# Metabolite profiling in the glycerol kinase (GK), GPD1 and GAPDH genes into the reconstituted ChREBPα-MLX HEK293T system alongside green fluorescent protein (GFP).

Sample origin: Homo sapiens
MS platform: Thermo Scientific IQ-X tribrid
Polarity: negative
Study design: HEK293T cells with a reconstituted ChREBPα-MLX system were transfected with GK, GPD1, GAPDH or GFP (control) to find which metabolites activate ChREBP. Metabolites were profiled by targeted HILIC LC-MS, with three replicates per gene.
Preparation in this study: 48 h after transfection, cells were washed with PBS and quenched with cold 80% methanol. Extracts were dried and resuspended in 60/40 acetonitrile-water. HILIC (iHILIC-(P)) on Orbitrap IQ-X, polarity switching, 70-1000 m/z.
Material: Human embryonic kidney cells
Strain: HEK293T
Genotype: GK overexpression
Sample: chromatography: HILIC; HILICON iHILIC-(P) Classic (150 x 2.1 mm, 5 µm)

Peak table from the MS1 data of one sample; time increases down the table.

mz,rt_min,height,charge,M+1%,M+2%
126.989,10.05,4.6e4,-,-,-
154.998,10.05,4.5e4,-,-,-
96.977,10.05,3.8e4,-,-,-
273.010,10.05,3.8e4,-,-,-
84.009,10.05,3.6e4,-,-,-
216.020,10.05,3.5e4,-,-,-
114.996,10.05,3.4e4,-,-,-
184.955,10.05,3.1e4,-,-,-
421.002,10.05,3.1e4,-,-,-
97.041,10.05,3.0e4,-,-,-
94.982,10.05,2.8e4,-,-,-
255.995,10.05,2.8e4,-,-,-
268.955,10.05,2.5e4,-,-,-
125.900,10.05,2.4e4,-,-,-
167.991,10.05,2.3e4,-,-,-
71.014,10.05,2.3e4,-,-,-
191.720,10.05,2.3e4,-,-,-
190.323,10.05,2.2e4,-,-,-
391.032,10.05,2.2e4,-,-,-
773.196,10.05,2.2e4,-,-,-
77.970,10.05,2.0e4,-,-,-
151.984,10.05,1.8e4,-,-,-
95.006,10.05,1.8e4,-,-,-
246.977,10.05,1.7e4,-,-,-
336.016,10.05,1.7e4,-,-,-
425.002,10.05,1.7e4,-,-,-
170.997,10.05,1.7e4,-,-,-
232.989,10.05,1.6e4,-,-,-
405.029,10.05,1.4e4,-,-,-
442.971,10.05,1.3e4,-,-,-
293.997,10.07,1.2e5,-,-,-
372.970,10.07,5.3e4,-,-,-
273.001,10.07,4.7e4,-,-,-
535.084,10.10,1.4e5,2,46,-
696.957,10.10,2.6e4,-,-,-
356.387,10.12,1.9e4,3,46,-
370.020,10.12,1.8e4,-,-,-
493.945,10.15,1.8e5,2,36,-
273.464,10.15,1.2e5,2,22,-
252.961,10.15,1.0e5,-,-,-
290.967,10.15,6.2e4,-,-,-
547.936,10.15,5.2e4,1,24,16
564.951,10.15,5.0e4,1,25,16
505.431,10.15,2.8e4,1,37,-
602.907,10.15,2.1e4,1,15,-
274.464,10.15,1.7e4,-,-,-
746.915,10.15,1.7e4,-,-,-
240.977,10.15,1.6e4,-,-,-
269.950,10.15,1.5e4,-,-,-
281.972,10.15,1.5e4,-,-,-
526.912,10.15,1.4e4,-,-,-
402.994,10.18,1.7e5,1,11,-
111.020,10.18,1.1e5,1,5,-
520.916,10.18,5.0e4,1,10,-
301.531,10.18,4.6e4,-,-,-
392.903,10.18,4.1e4,1,14,-
554.500,10.18,3.0e4,2,41,-
542.886,10.18,2.7e4,-,-,-
473.473,10.18,2.1e4,-,-,-
512.923,10.18,2.1e4,2,31,-
463.986,10.18,1.4e4,-,-,-
175.025,10.23,3.6e4,-,-,-
262.056,10.23,1.6e4,-,-,-
366.026,10.26,1.7e4,-,-,-
205.035,10.28,8.3e4,1,8,-
100.986,10.28,4.2e4,-,-,-
423.125,10.28,1.6e4,-,-,-
773.196,10.31,1.9e4,1,39,-
101.024,10.33,9.7e4,-,-,-
80.965,10.33,6.1e4,-,-,-
126.031,10.33,3.8e4,-,-,-
133.014,10.33,3.7e4,-,-,-
116.928,10.33,3.7e4,-,-,-
134.895,10.33,3.4e4,-,-,-
96.977,10.33,2.3e4,-,-,-
303.458,10.33,2.3e4,2,27,-
194.906,10.33,2.3e4,-,-,-
607.923,10.33,1.9e4,-,-,-
585.954,10.33,1.8e4,-,-,-
89.021,10.33,1.6e4,-,-,-
409.109,10.33,1.4e4,-,-,-
73.029,10.39,3.7e4,-,-,-
99.009,10.39,2.3e4,-,-,-
189.004,10.39,1.3e4,-,-,-
161.009,10.41,8.4e4,-,-,-
338.005,10.41,1.9e4,-,-,-
716.940,10.44,3.5e4,1,18,-
678.984,10.46,2.0e5,1,15,5
154.998,10.46,8.1e4,1,8,-
304.078,10.46,6.4e4,1,14,-
376.944,10.46,6.3e4,1,7,8
169.492,10.46,3.8e4,-,-,-
259.022,10.46,3.5e4,-,-,-
360.970,10.46,3.2e4,1,7,-
286.068,10.46,2.2e4,-,-,-
84.747,10.46,1.9e4,-,-,-
700.963,10.46,1.6e4,-,-,-
84.748,10.46,1.6e4,-,-,-
241.012,10.46,1.5e4,-,-,-
138.980,10.46,1.2e4,-,-,-
503.946,10.49,1.5e5,1,21,15
272.972,10.49,7.9e4,2,20,-
252.469,10.49,4.4e4,-,-,-
421.467,10.49,4.3e4,2,31,-
402.010,10.49,4.2e4,-,-,-
821.972,10.49,3.2e4,-,-,-
281.480,10.49,2.3e4,-,-,-
843.942,10.49,2.2e4,1,36,21
546.952,10.49,1.9e4,-,-,-
360.958,10.49,1.8e4,1,17,-
264.975,10.49,1.6e4,2,24,-
110.036,10.49,1.5e4,-,-,-
521.956,10.49,1.5e4,-,-,-
273.972,10.49,1.4e4,-,-,-
492.961,10.49,1.4e4,-,-,-
191.011,10.52,3.6e4,-,-,-
398.955,10.52,2.0e4,-,-,-
519.932,10.52,1.5e4,-,-,-
264.952,10.54,1.5e4,-,-,-
247.963,10.54,1.3e4,-,-,-
126.056,10.57,1.7e5,1,5,-
82.066,10.57,6.7e4,-,-,-
170.046,10.57,4.5e4,1,8,-
230.013,10.57,4.3e4,1,9,-
160.044,10.57,3.3e4,-,-,-
304.941,10.57,2.8e4,-,-,-
100.040,10.60,4.9e4,-,-,-
422.087,10.62,2.0e5,1,16,3
210.540,10.62,2.6e4,-,-,-
96.977,10.62,2.3e4,-,-,-
89.021,10.62,2.0e4,-,-,-
183.996,10.65,5.3e4,2,11,-
406.955,10.65,1.7e4,-,-,-
147.030,10.68,1.1e5,1,4,-
102.020,10.68,7.1e4,-,-,-
230.530,10.68,1.4e4,-,-,-
116.900,10.68,1.4e4,-,-,-
294.993,10.70,6.4e4,-,-,-
134.895,10.70,6.0e4,-,-,-
293.997,10.70,1.7e4,-,-,-
85.029,10.73,8.6e4,-,-,-
372.970,10.73,1.7e4,-,-,-
100.985,10.75,5.4e4,-,-,-
85.999,10.75,4.6e4,-,-,-
103.999,10.75,4.3e4,-,-,-
113.024,10.75,3.8e4,-,-,-
402.994,10.75,3.5e4,-,-,-
136.892,10.75,1.8e4,-,-,-
289.010,10.75,1.7e4,-,-,-
133.014,10.78,9.6e4,1,5,-
616.982,10.78,4.2e4,1,20,-
87.045,10.78,2.3e4,-,-,-
601.008,10.78,2.2e4,-,-,-
638.963,10.78,1.4e4,-,-,-
237.007,10.81,1.8e5,1,7,5
115.004,10.81,4.6e4,-,-,-
120.996,10.81,2.0e4,-,-,-
176.843,10.81,1.7e4,-,-,-
96.977,10.83,2.8e4,-,-,-
131.994,10.83,2.5e4,-,-,-
101.024,10.86,1.3e5,-,-,-
143.035,10.86,3.2e4,-,-,-
145.014,10.86,2.9e4,-,-,-
233.030,10.86,2.9e4,-,-,-
404.131,10.86,2.8e4,-,-,-
226.980,10.86,1.8e4,-,-,-
272.992,10.89,3.7e4,-,-,-
390.115,10.89,1.9e4,-,-,-
429.020,10.89,1.5e4,-,-,-
132.030,10.91,2.4e4,-,-,-
175.036,10.91,2.0e4,-,-,-
482.038,10.91,1.8e4,-,-,-
442.016,10.94,8.6e4,1,11,-
388.944,10.94,7.5e4,1,6,-
532.967,10.94,7.4e4,2,34,-
559.937,10.94,5.0e4,1,15,9
272.472,10.94,4.0e4,-,-,-
581.908,10.94,3.3e4,1,30,25
90.971,10.94,2.5e4,-,-,-
97.029,10.94,2.5e4,-,-,-
551.945,10.94,2.2e4,2,36,-
603.973,10.94,2.0e4,1,32,-
544.454,10.94,1.8e4,-,-,-
463.986,10.94,1.6e4,-,-,-
565.934,10.94,1.5e4,1,40,-
74.994,10.97,3.4e4,-,-,-
96.960,10.97,2.2e4,-,-,-
562.932,10.97,1.6e4,2,58,-
641.929,10.97,1.5e4,-,-,-
125.024,10.99,3.4e4,-,-,-
246.062,10.99,1.6e4,-,-,-
116.900,10.99,1.6e4,-,-,-
376.099,10.99,1.4e4,-,-,-
123.902,11.02,5.5e4,-,-,-
125.900,11.02,1.7e4,-,-,-
85.999,11.02,1.6e4,-,-,-
98.967,11.05,1.1e5,-,-,-
134.895,11.05,6.8e4,-,-,-
96.977,11.05,2.6e4,-,-,-
136.892,11.05,2.1e4,-,-,-
362.084,11.05,2.0e4,-,-,-
176.936,11.05,1.3e4,-,-,-
201.135,11.07,4.3e4,-,-,-
98.025,11.10,1.6e5,-,-,-
126.031,11.10,4.7e4,-,-,-
112.986,11.12,1.8e5,-,-,-
102.020,11.12,8.1e4,-,-,-
195.906,11.12,5.2e4,1,7,-
272.883,11.12,5.2e4,-,-,-
75.009,11.12,3.9e4,-,-,-
115.040,11.12,3.5e4,-,-,-
192.911,11.12,1.6e4,-,-,-
196.903,11.12,1.5e4,-,-,-
273.883,11.12,1.3e4,-,-,-
235.953,11.15,3.4e4,-,-,-
176.843,11.15,2.5e4,-,-,-
117.929,11.15,1.6e4,-,-,-
109.041,11.21,2.7e4,-,-,-
83.025,11.21,2.3e4,-,-,-
125.035,11.21,1.9e4,-,-,-
121.029,11.23,8.7e4,-,-,-
80.965,11.23,8.5e4,-,-,-
96.009,11.23,6.1e4,-,-,-
178.843,11.23,1.7e4,-,-,-
180.840,11.23,1.4e4,-,-,-
99.009,11.26,1.4e4,-,-,-
208.934,11.29,7.6e4,-,-,-
210.931,11.29,3.2e4,-,-,-
232.924,11.29,2.3e4,-,-,-
209.009,11.29,2.2e4,-,-,-
286.912,11.29,1.8e4,-,-,-
116.900,11.29,1.7e4,-,-,-
116.959,11.31,2.0e5,-,-,-
112.986,11.31,1.8e5,-,-,-
126.031,11.31,4.8e4,-,-,-
138.941,11.31,1.3e4,-,-,-
112.937,11.37,1.8e5,-,-,-
114.933,11.37,1.4e4,-,-,-
132.868,11.39,3.7e4,-,-,-
96.977,11.39,3.5e4,-,-,-
134.865,11.39,2.4e4,-,-,-
124.007,11.39,1.6e4,-,-,-
157.123,11.39,1.4e4,-,-,-
74.025,11.42,2.0e5,-,-,-
98.967,11.42,1.1e5,-,-,-
93.034,11.42,2.8e4,-,-,-
220.887,11.42,1.9e4,-,-,-
89.027,11.45,7.9e4,-,-,-
154.947,11.45,3.9e4,-,-,-
94.982,11.45,3.7e4,-,-,-
170.997,11.45,2.9e4,-,-,-
94.983,11.45,2.9e4,-,-,-
236.861,11.45,1.5e4,-,-,-
173.957,11.45,1.4e4,-,-,-
99.008,11.45,1.3e4,-,-,-
172.958,11.47,1.5e5,-,-,-
82.030,11.47,3.6e4,-,-,-
309.170,11.47,1.4e4,-,-,-
224.165,11.47,1.3e4,-,-,-
116.928,11.50,1.4e5,-,-,-
86.025,11.50,2.7e4,-,-,-
95.025,11.50,2.4e4,-,-,-
99.020,11.50,2.3e4,-,-,-
83.025,11.50,2.3e4,-,-,-
100.004,11.50,1.7e4,-,-,-
137.035,11.50,1.4e4,-,-,-
473.038,11.53,4.5e4,1,13,-
204.034,11.53,2.5e4,-,-,-
236.015,11.53,2.3e4,-,-,-
129.019,11.55,2.0e4,-,-,-
110.025,11.58,1.4e5,1,5,-
380.000,11.58,1.3e4,-,-,-
358.018,11.60,1.2e5,1,12,8
129.039,11.60,2.4e4,-,-,-
679.087,11.63,1.4e5,1,25,12
128.527,11.63,1.4e5,-,-,-
641.131,11.63,1.4e5,1,23,7
146.046,11.63,1.1e5,1,5,-
172.061,11.63,8.2e4,1,8,-
284.041,11.63,7.9e4,1,15,-
663.113,11.63,7.3e4,1,25,-
173.009,11.63,6.9e4,1,7,-
342.044,11.63,5.8e4,1,12,-
419.987,11.63,5.5e4,1,21,-
137.533,11.63,4.0e4,-,-,-
196.061,11.63,3.7e4,-,-,-
80.015,11.63,3.6e4,-,-,-
75.513,11.63,3.4e4,-,-,-
80.017,11.63,2.9e4,-,-,-
75.514,11.63,2.7e4,-,-,-
150.522,11.63,2.1e4,-,-,-
717.042,11.63,2.1e4,1,29,18
701.068,11.63,2.0e4,1,29,-
586.217,11.63,2.0e4,-,-,-
258.062,11.63,1.9e4,-,-,-
107.522,11.63,1.7e4,-,-,-
210.992,11.63,1.5e4,-,-,-
302.035,11.65,8.8e4,-,-,-
320.045,11.65,5.3e4,-,-,-
424.036,11.65,2.4e4,-,-,-
302.025,11.65,2.1e4,-,-,-
320.033,11.65,2.1e4,-,-,-
380.029,11.65,1.9e4,-,-,-
342.031,11.65,1.3e4,-,-,-
395.974,11.68,1.3e4,-,-,-
210.931,11.76,3.2e4,-,-,-
101.024,11.78,1.1e5,-,-,-
91.030,11.78,4.1e4,-,-,-
96.977,11.78,3.6e4,-,-,-
112.985,11.86,1.8e5,-,-,-
95.980,11.86,6.2e4,-,-,-
89.022,11.86,2.8e4,-,-,-
232.924,11.86,2.2e4,-,-,-
172.958,11.89,1.5e5,-,-,-
154.947,11.89,3.7e4,-,-,-
72.009,11.89,1.2e4,-,-,-
126.031,11.92,4.9e4,1,6,-
102.019,11.97,7.9e4,-,-,-
505.979,12.00,3.2e4,-,-,-
94.983,12.00,2.9e4,-,-,-
159.114,12.00,2.6e4,-,-,-
252.485,12.00,1.3e4,-,-,-
116.900,12.02,1.6e4,-,-,-
101.024,12.13,1.1e5,-,-,-
126.031,12.13,5.0e4,-,-,-
134.047,12.16,1.4e5,-,-,-
71.014,12.16,1.9e4,-,-,-
102.019,12.19,7.7e4,-,-,-
220.887,12.19,2.5e4,-,-,-
224.165,12.19,2.1e4,1,20,-
236.861,12.19,1.8e4,-,-,-
99.009,12.19,1.2e4,-,-,-
96.977,12.24,3.7e4,-,-,-
208.934,12.32,7.9e4,-,-,-
286.911,12.32,1.6e4,-,-,-
116.900,12.32,1.5e4,-,-,-
165.019,12.35,9.3e4,1,9,-
485.198,12.35,2.1e4,1,20,-
235.953,12.35,2.0e4,-,-,-
265.147,12.37,1.2e5,1,14,5
272.883,12.37,5.9e4,-,-,-
195.905,12.37,5.9e4,1,8,-
173.009,12.37,2.4e4,-,-,-
129.019,12.37,2.1e4,-,-,-
96.960,12.37,1.8e4,-,-,-
192.911,12.37,1.8e4,-,-,-
298.829,12.37,1.5e4,-,-,-
240.896,12.37,1.3e4,-,-,-
118.942,12.40,1.6e5,-,-,-
116.928,12.40,1.3e5,-,-,-
276.847,12.40,6.7e4,-,-,-
134.894,12.40,6.1e4,-,-,-
158.925,12.40,3.7e4,-,-,-
133.014,12.40,3.6e4,-,-,-
260.873,12.40,2.5e4,-,-,-
320.062,12.40,2.5e4,-,-,-
196.903,12.40,1.8e4,-,-,-
314.803,12.40,1.8e4,-,-,-
302.051,12.40,1.6e4,-,-,-
272.150,12.40,1.4e4,-,-,-
117.929,12.43,1.4e4,-,-,-
135.945,12.45,1.3e4,-,-,-
170.997,12.48,3.6e4,-,-,-
327.181,12.48,1.7e4,1,23,-
143.071,12.48,1.3e4,-,-,-
237.124,12.53,6.6e4,1,14,-
308.186,12.53,2.2e4,1,15,-
154.062,12.56,1.6e4,-,-,-
319.063,12.58,5.6e4,-,-,-
145.107,12.58,2.1e4,-,-,-
201.064,12.58,1.4e4,-,-,-
223.088,12.61,1.4e4,-,-,-
169.098,12.64,8.9e4,1,8,-
313.185,12.64,7.5e4,-,-,-
329.159,12.64,4.4e4,1,15,9
146.095,12.64,3.4e4,-,-,-
135.030,12.64,1.7e4,-,-,-
185.090,12.64,1.3e4,-,-,-
309.170,12.66,2.1e4,-,-,-
258.171,12.66,2.1e4,-,-,-
293.175,12.66,1.6e4,-,-,-
544.284,12.66,1.4e4,-,-,-
96.977,12.74,3.4e4,-,-,-
239.140,12.74,2.8e4,-,-,-
170.082,12.74,1.5e4,-,-,-
318.858,12.82,1.0e5,-,-,-
126.031,12.82,5.0e4,-,-,-
158.925,12.82,4.6e4,-,-,-
208.934,12.82,3.6e4,-,-,-
210.931,12.82,1.5e4,-,-,-
194.906,12.85,1.2e5,-,-,-
195.905,12.85,2.1e4,-,-,-
116.900,12.85,1.2e4,-,-,-
173.957,12.87,1.6e4,-,-,-
211.060,12.98,5.1e4,1,6,-
195.086,12.98,2.5e4,-,-,-
156.078,12.98,2.0e4,-,-,-
385.171,12.98,1.4e4,-,-,-
174.101,13.00,1.3e4,-,-,-
102.019,13.08,8.0e4,-,-,-
